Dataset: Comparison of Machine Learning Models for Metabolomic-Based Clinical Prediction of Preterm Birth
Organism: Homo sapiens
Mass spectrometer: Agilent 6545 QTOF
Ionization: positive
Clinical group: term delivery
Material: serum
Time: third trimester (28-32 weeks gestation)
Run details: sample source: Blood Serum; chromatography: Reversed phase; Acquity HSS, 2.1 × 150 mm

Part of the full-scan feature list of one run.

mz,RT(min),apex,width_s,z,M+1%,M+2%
476.796,9.09,1.1e3,12,-,-,-
454.782,9.10,1.3e3,12,-,-,-
134.096,9.10,1.3e3,6,-,-,-
279.192,9.10,1.2e3,7,-,-,-
106.065,9.10,6.9e2,6,-,-,-
269.078,9.11,1.0e3,4,-,-,-
454.281,9.11,2.9e3,13,-,-,-
451.803,9.12,9.9e2,11,2,50,-
197.593,9.12,7.9e2,3,-,-,-
274.179,9.12,2.8e3,4,1,20,-
473.816,9.12,7.3e2,11,-,-,-
335.218,9.12,6.6e2,8,-,-,-
307.223,9.13,1.3e3,6,-,-,-
514.393,9.13,7.3e2,10,-,-,-
276.194,9.14,1.1e3,4,-,-,-
516.304,9.14,7.3e2,4,-,-,-
266.638,9.15,6.4e2,4,-,-,-
497.270,9.15,5.7e2,4,-,-,-
494.322,9.16,2.4e3,4,1,26,-
429.790,9.16,1.0e3,13,-,-,-
841.546,9.16,5.9e2,12,-,-,-
278.638,9.16,1.2e3,4,-,-,-
518.322,9.17,4.5e3,4,-,-,-
540.304,9.17,1.4e3,4,1,28,-
425.213,9.17,1.0e3,4,1,22,-
335.160,9.17,3.8e3,3,1,18,17
423.233,9.18,6.3e2,4,-,-,-
275.161,9.18,6.0e2,5,-,-,-
473.144,9.19,6.5e2,9,-,-,-
432.268,9.19,3.3e3,13,2,43,-
470.367,9.20,5.9e2,10,-,-,-
495.189,9.20,2.1e3,3,1,23,-
290.638,9.20,1.1e3,4,2,35,-
542.322,9.21,4.2e3,4,1,27,-
540.246,9.21,1.4e3,3,1,30,-
512.215,9.21,1.3e3,3,-,-,-
564.304,9.21,1.2e3,4,1,32,-
324.141,9.21,1.1e3,2,-,-,-
235.166,9.21,7.5e2,6,-,-,-
615.380,9.21,7.0e2,12,-,-,-
332.278,9.21,6.0e2,3,-,-,-
445.278,9.22,2.5e3,3,1,31,-
242.116,9.22,2.4e3,4,2,32,-
365.171,9.22,1.4e3,4,1,21,-
427.267,9.22,1.1e3,3,1,23,-
489.242,9.22,6.5e2,3,-,-,-
797.521,9.22,1.1e3,12,1,37,-
407.777,9.22,9.3e2,11,2,46,-
462.304,9.22,7.8e2,4,-,-,-
191.179,9.22,6.3e2,7,-,-,-
483.224,9.23,8.2e2,3,-,-,-
246.148,9.23,6.3e2,4,-,-,-
410.255,9.23,3.4e3,12,1,13,-
319.187,9.23,1.7e3,4,-,-,-
293.207,9.23,1.3e3,4,-,-,-
186.956,9.25,1.1e3,45,-,-,-
201.976,9.25,5.8e2,68,-,-,-
306.263,9.26,2.2e3,4,1,17,-
311.218,9.26,2.1e3,4,1,16,-
397.255,9.26,1.2e3,3,-,-,-
511.286,9.26,7.7e2,5,-,-,-
251.161,9.26,5.8e2,6,-,-,-
410.757,9.26,1.4e3,11,-,-,-
593.367,9.27,1.2e3,12,1,22,-
439.228,9.28,2.0e3,4,1,22,-
568.876,9.28,6.0e2,13,-,-,-
388.242,9.28,3.0e3,12,2,39,-
227.200,9.28,2.9e3,4,1,15,-
310.200,9.28,9.2e2,4,-,-,-
186.185,9.28,8.9e2,4,-,-,-
753.495,9.29,2.2e3,12,-,-,-
593.868,9.29,6.7e2,12,-,-,-
571.354,9.30,1.7e3,12,2,48,-
272.258,9.30,7.4e2,5,-,-,-
277.140,9.30,6.1e2,4,-,-,-
279.098,9.30,2.9e3,4,1,17,-
305.207,9.30,1.2e3,5,1,22,-
381.259,9.30,8.5e2,9,1,31,-
358.257,9.31,8.0e2,4,-,-,-
111.116,9.31,5.8e2,2,-,-,-
754.497,9.31,8.4e2,12,-,-,-
325.197,9.32,2.6e3,4,-,-,-
423.197,9.33,3.7e3,4,1,18,-
546.863,9.33,7.6e2,13,-,-,-
431.296,9.34,3.5e3,6,1,23,-
279.155,9.34,8.4e2,5,-,-,-
275.624,9.35,6.9e2,5,-,-,-
704.512,9.36,6.5e2,11,-,-,-
248.164,9.36,6.4e2,5,-,-,-
549.341,9.37,2.3e3,13,2,55,-
365.171,9.37,1.2e3,5,-,-,-
709.469,9.37,4.4e3,10,1,27,-
354.226,9.37,2.0e3,4,1,23,-
326.195,9.37,1.7e3,4,-,-,-
335.160,9.38,3.4e3,3,1,23,-
511.286,9.38,8.7e2,4,-,-,-
525.351,9.38,6.0e2,11,-,-,-
547.365,9.38,5.7e2,15,-,-,-
415.210,9.38,1.9e3,4,1,33,-
453.166,9.38,6.6e2,4,-,-,-
460.267,9.39,6.8e2,5,-,-,-
527.830,9.40,1.5e3,13,2,39,-
329.207,9.40,1.6e3,15,1,33,-
353.229,9.40,1.3e3,4,-,-,-
524.850,9.40,1.2e3,12,1,24,-
366.228,9.41,9.1e2,13,-,-,-
527.328,9.42,2.8e3,12,1,21,-
298.200,9.42,8.7e2,5,-,-,-
349.197,9.42,5.8e2,5,-,-,-
439.228,9.43,1.4e3,3,-,-,-
291.155,9.44,1.2e3,4,-,-,-
219.114,9.44,7.9e2,3,-,-,-
276.195,9.44,4.2e3,4,1,17,-
198.601,9.44,5.8e2,3,-,-,-
660.487,9.46,7.8e2,10,-,-,-
337.161,9.46,7.3e2,5,-,-,-
485.144,9.46,2.6e3,3,1,17,-
478.291,9.46,1.1e3,3,-,-,-
367.207,9.46,8.3e2,4,-,-,-
326.231,9.46,7.7e2,6,-,-,-
281.172,9.46,6.9e2,8,-,-,-
325.176,9.47,7.8e2,7,-,-,-
265.140,9.47,6.2e2,4,-,-,-
502.837,9.47,1.4e3,14,1,22,-
505.315,9.48,4.3e3,13,2,45,-
513.243,9.48,1.2e3,3,-,-,-
295.187,9.48,1.6e3,6,-,-,-
506.318,9.48,7.2e2,13,-,-,-
503.338,9.49,6.9e2,13,-,-,-
337.103,9.50,2.1e3,4,1,19,-
472.311,9.50,6.6e2,12,-,-,-
387.270,9.51,9.4e2,6,-,-,-
249.182,9.52,2.6e3,5,-,-,-
239.127,9.52,8.9e2,4,-,-,-
317.171,9.52,2.7e3,4,1,15,-
483.804,9.52,2.3e3,13,2,32,-
346.132,9.52,1.3e3,3,-,-,-
644.401,9.52,1.0e3,13,1,29,-
359.218,9.52,9.0e2,6,-,-,-
348.129,9.52,8.5e2,4,-,-,-
311.197,9.52,6.5e2,4,-,-,-
480.824,9.53,1.5e3,12,-,-,-
368.114,9.53,1.4e3,3,-,-,-
370.111,9.53,7.9e2,3,-,-,-
279.156,9.54,2.3e3,5,-,-,-
423.197,9.55,3.6e3,7,-,-,-
288.633,9.55,8.1e2,5,2,45,-
504.304,9.56,1.1e3,4,-,-,-
616.461,9.56,8.8e2,11,1,35,-
482.322,9.57,2.9e3,4,-,-,-
459.312,9.57,9.8e2,11,2,34,-
200.200,9.57,8.3e2,4,-,-,-
481.326,9.57,8.1e2,13,-,-,-
209.153,9.57,7.1e2,4,-,-,-
568.337,9.57,6.7e2,3,-,-,-
260.639,9.57,8.4e2,5,2,46,-
644.903,9.57,6.3e2,13,-,-,-
622.388,9.58,1.4e3,12,-,-,-
357.277,9.58,8.9e2,4,-,-,-
250.179,9.58,8.4e2,8,-,-,-
566.319,9.58,2.1e3,5,-,-,-
373.197,9.58,1.9e3,6,1,26,-
291.646,9.58,1.8e3,4,2,41,-
461.791,9.59,2.5e3,11,2,32,-
622.890,9.59,1.1e3,10,-,-,-
377.191,9.59,6.8e2,4,-,-,-
899.588,9.60,6.5e2,14,-,-,-
458.811,9.60,1.7e3,11,-,-,-
619.910,9.61,6.7e2,12,-,-,-
347.160,9.62,1.1e3,5,-,-,-
305.207,9.62,9.7e2,16,-,-,-
450.297,9.62,6.6e2,12,-,-,-
168.578,9.63,7.7e2,3,-,-,-
313.096,9.63,1.2e3,4,-,-,-
481.275,9.64,8.7e2,3,1,30,-
485.309,9.64,7.7e2,6,-,-,-
311.125,9.64,6.8e2,4,-,-,-
347.180,9.64,6.5e2,5,-,-,-
500.273,9.64,1.8e3,4,1,24,-
258.623,9.64,1.6e3,4,2,51,-
597.897,9.64,8.1e2,12,2,76,-
428.285,9.64,6.6e2,12,-,-,-
363.176,9.65,4.1e3,4,1,16,-
335.218,9.65,7.1e2,4,-,-,-
600.375,9.66,2.2e3,12,2,67,-
435.197,9.66,6.7e2,11,-,-,-
425.213,9.67,2.3e3,4,1,22,-
524.272,9.67,1.1e3,3,-,-,-
271.136,9.67,6.7e2,6,-,-,-
502.291,9.67,3.6e3,3,1,24,-
270.623,9.67,7.8e2,3,-,-,-
436.798,9.68,1.7e3,13,2,51,-
579.365,9.68,6.7e2,13,-,-,-
293.150,9.68,1.6e3,2,-,-,-
572.434,9.68,8.9e2,10,1,36,-
334.197,9.69,3.3e3,2,-,-,-
578.362,9.69,2.6e3,13,2,58,-
140.068,9.69,2.1e3,2,-,-,-
294.206,9.69,8.1e2,4,-,-,-
642.245,9.69,6.2e2,6,-,-,-
856.565,9.69,5.7e2,11,-,-,-
627.297,9.70,2.7e3,6,-,-,-
611.310,9.70,9.5e2,5,-,-,-
303.646,9.70,8.3e2,5,2,37,-
651.426,9.70,6.9e2,4,-,-,-
288.633,9.71,3.5e3,6,2,37,-
855.562,9.71,1.5e3,9,-,-,-
550.301,9.71,1.1e3,3,2,44,-
546.794,9.71,9.4e2,3,2,89,-
801.986,9.72,3.2e3,3,2,97,-
287.632,9.72,1.8e3,5,2,30,-
289.631,9.72,1.4e3,6,2,32,-
798.976,9.72,1.4e3,3,2,94,-
575.884,9.72,1.2e3,12,-,-,-
200.200,9.72,8.2e2,5,-,-,-
844.473,9.72,6.7e2,3,2,98,-
610.307,9.72,4.3e3,4,-,-,-
255.192,9.72,3.1e3,6,-,-,-
604.290,9.72,1.8e3,6,-,-,-
287.129,9.72,1.7e3,6,-,-,-
548.297,9.72,1.6e3,4,2,51,-
558.292,9.72,1.2e3,4,1,58,-
619.255,9.72,8.7e2,6,1,36,-
621.279,9.72,8.6e2,6,-,-,-
271.658,9.72,8.1e2,6,2,49,-
325.669,9.72,6.7e2,4,-,-,-
811.537,9.73,2.7e3,9,-,-,-
607.400,9.73,1.2e3,3,1,37,-
564.303,9.73,7.1e2,6,-,-,-
563.311,9.73,8.1e2,5,2,52,-
810.977,9.73,5.9e2,3,2,90,-
551.311,9.74,2.4e3,4,2,55,-
813.985,9.74,1.3e3,3,2,88,-
560.296,9.74,6.7e2,4,2,52,-
563.374,9.74,1.8e3,4,1,26,-
300.633,9.74,8.8e2,5,-,-,-
576.386,9.74,7.0e2,12,-,-,-
812.540,9.75,8.7e2,11,-,-,-
972.575,9.75,8.3e2,3,1,63,-
514.393,9.75,8.1e2,4,-,-,-
628.297,9.75,7.1e2,7,-,-,-
567.370,9.75,6.1e2,10,-,-,-
519.348,9.76,2.7e3,4,-,-,-
470.366,9.76,8.8e2,5,-,-,-
415.286,9.76,6.3e2,13,-,-,-
475.322,9.77,4.2e3,3,1,24,-
338.289,9.78,5.8e2,3,-,-,-
314.340,9.78,7.8e2,9,-,-,-
426.340,9.78,7.4e2,4,-,-,-
236.221,9.78,7.3e2,4,-,-,-
511.249,9.79,3.3e3,6,-,-,-
219.195,9.79,1.5e3,3,-,-,-
414.785,9.79,1.4e3,12,-,-,-
556.349,9.80,3.9e3,12,1,19,-
554.372,9.80,8.2e2,12,2,46,-
327.212,9.80,6.3e2,3,-,-,-
273.109,9.80,2.2e3,4,1,18,-
411.270,9.80,2.1e3,3,1,21,-
512.253,9.80,8.4e2,6,-,-,-
363.176,9.80,7.7e2,5,-,-,-
528.408,9.80,7.3e2,8,-,-,-
556.850,9.81,2.0e3,13,-,-,-
553.871,9.81,1.6e3,12,-,-,-
695.435,9.81,6.2e2,12,2,76,-
454.290,9.82,1.2e3,4,1,33,-
347.161,9.83,1.1e3,5,-,-,-
391.163,9.84,1.7e3,4,1,24,-
307.187,9.84,6.8e2,3,-,-,-
471.287,9.84,6.7e2,12,3,69,-
179.588,9.84,5.8e2,4,-,-,-
531.858,9.84,2.1e3,12,2,62,-
347.181,9.84,1.5e3,5,1,18,-
202.590,9.84,1.5e3,4,2,26,-
437.192,9.85,1.6e3,7,1,29,-
395.250,9.85,4.3e3,10,1,11,-
767.511,9.85,3.9e3,11,1,32,-
311.197,9.85,1.2e3,4,-,-,-
263.197,9.86,7.9e2,4,-,-,-
456.611,9.86,6.2e2,10,3,79,-
395.751,9.87,1.6e3,11,2,29,-
379.207,9.87,1.0e3,4,1,27,-
762.555,9.87,6.9e2,10,1,39,-
124.964,9.88,6.7e2,79,-,-,-
508.337,9.89,6.0e2,5,-,-,-
381.223,9.90,7.5e2,7,-,-,-
339.213,9.91,2.6e3,3,1,15,-
509.845,9.91,2.2e3,13,-,-,-
297.146,9.91,7.0e2,5,-,-,-
580.290,9.91,6.7e2,4,-,-,-
673.923,9.91,6.6e2,12,2,51,-
651.409,9.93,1.6e3,13,-,-,-
673.421,9.93,9.7e2,14,1,35,-
365.192,9.93,6.5e2,3,-,-,-
724.488,9.93,1.9e3,10,-,-,-
512.824,9.94,3.2e3,13,-,-,-
510.347,9.94,1.2e3,13,-,-,-
490.337,9.94,9.6e2,3,-,-,-
101.950,9.94,1.1e3,19,-,-,-
373.236,9.94,9.7e2,12,2,45,-
501.331,9.94,7.9e2,12,2,63,-
317.207,9.95,7.3e2,5,-,-,-
718.528,9.95,8.4e2,10,1,39,-
315.193,9.96,7.0e2,4,-,-,-
648.931,9.96,6.6e2,14,-,-,-
249.183,9.96,9.9e2,6,-,-,-
310.155,9.97,3.1e3,4,1,23,30
185.588,9.97,2.2e3,4,2,28,-
546.353,9.97,1.3e3,5,1,34,-
194.593,9.97,1.2e3,5,-,-,-
299.160,9.97,1.0e3,3,-,-,-
421.745,9.97,8.4e2,3,-,-,-
449.147,9.97,7.0e2,4,-,-,-
489.338,9.97,3.4e3,8,-,-,-
206.101,9.97,1.3e3,5,2,35,-
393.157,9.97,1.3e3,4,-,-,-
215.106,9.97,1.3e3,4,2,30,-
651.910,9.97,1.1e3,13,-,-,-
269.137,9.97,6.6e2,4,-,-,-
328.178,9.97,5.8e2,3,-,-,-
331.187,9.98,3.1e3,6,-,-,-
161.096,9.98,1.7e3,4,-,-,-
332.220,9.98,9.1e2,3,-,-,-
209.117,9.98,7.7e2,4,-,-,-
370.257,9.99,4.1e3,4,1,21,-
523.249,9.99,9.8e2,10,-,-,-
142.976,9.99,8.6e2,20,-,-,-
491.312,10.00,1.1e3,11,-,-,-
570.353,10.00,8.5e2,4,-,-,-
332.190,10.00,6.0e2,8,-,-,-
488.333,10.00,1.3e3,10,-,-,-
630.399,10.00,7.0e2,10,-,-,-
649.432,10.00,5.6e2,15,-,-,-
490.811,10.01,3.8e3,10,-,-,-
423.197,10.01,1.2e3,10,1,26,-
186.185,10.01,1.0e3,4,-,-,-
626.918,10.01,9.7e2,12,-,-,-
437.212,10.02,8.1e2,3,-,-,-
476.273,10.03,3.2e3,4,1,19,-
629.396,10.03,2.4e3,11,2,66,-
201.975,10.03,6.5e2,16,-,-,-
487.832,10.04,2.6e3,10,1,19,-
539.317,10.04,2.3e3,8,-,-,-
246.623,10.04,1.9e3,4,2,23,-
627.419,10.04,7.0e2,10,-,-,-
269.208,10.04,6.6e2,11,-,-,-
479.319,10.04,9.1e2,12,2,58,-
437.192,10.05,6.1e2,4,-,-,-
604.905,10.05,1.3e3,13,-,-,-
257.151,10.05,7.6e2,3,-,-,-
607.383,10.06,3.1e3,13,2,70,-
327.192,10.06,1.6e3,4,-,-,-
505.309,10.06,7.1e2,7,3,60,-
605.406,10.07,8.6e2,13,-,-,-
429.141,10.07,7.2e2,3,-,-,-
329.207,10.07,1.8e3,4,1,18,-
279.194,10.07,7.0e2,4,-,-,-
457.306,10.08,8.8e2,12,2,61,-
465.819,10.09,2.4e3,13,2,46,-
467.260,10.09,2.0e3,6,1,28,-
296.145,10.10,1.1e3,6,-,-,-
674.502,10.10,8.5e2,11,-,-,-
295.642,10.10,1.0e3,6,1,31,-
597.280,10.10,9.3e2,8,-,-,-
618.245,10.10,7.7e2,7,1,49,-
604.300,10.10,5.7e2,6,-,-,-
766.488,10.11,3.7e3,4,-,-,-
298.144,10.11,1.6e3,5,2,29,-
313.670,10.11,7.0e2,7,-,-,-
586.307,10.11,4.0e3,5,-,-,-
297.146,10.11,3.4e3,6,-,-,-
524.298,10.11,2.1e3,4,2,44,-
522.794,10.11,8.9e2,4,2,96,-
526.301,10.12,1.0e3,4,2,54,-
808.474,10.12,9.5e2,4,2,74,-
962.591,10.12,6.8e2,4,1,51,-
799.979,10.12,6.4e2,4,2,73,-
580.290,10.12,2.0e3,7,1,26,-
762.977,10.12,1.6e3,4,2,73,-
534.292,10.12,1.1e3,5,1,46,-
499.347,10.12,8.9e2,5,-,-,-
595.255,10.12,7.9e2,6,1,41,-
269.643,10.12,6.1e2,5,-,-,-
297.647,10.13,1.2e3,7,-,-,-
913.605,10.13,1.2e3,8,1,45,-
276.633,10.13,1.1e3,7,-,-,-
587.310,10.13,8.2e2,5,-,-,-
790.993,10.13,6.6e2,3,2,92,-
277.631,10.14,5.9e2,6,-,-,-
540.316,10.14,1.2e3,6,2,48,-
603.297,10.15,2.7e3,6,-,-,-
292.654,10.16,1.7e3,6,2,30,-
298.176,10.16,1.6e3,4,1,17,-
574.379,10.16,5.7e2,13,-,-,-
309.181,10.16,3.3e3,4,1,20,-
267.171,10.16,2.4e3,4,-,-,-
582.892,10.16,1.6e3,14,-,-,-
98.984,10.16,1.6e3,4,-,-,-
445.311,10.16,1.0e3,8,-,-,-
312.228,10.16,8.6e2,4,-,-,-
140.068,10.17,1.8e3,5,-,-,-
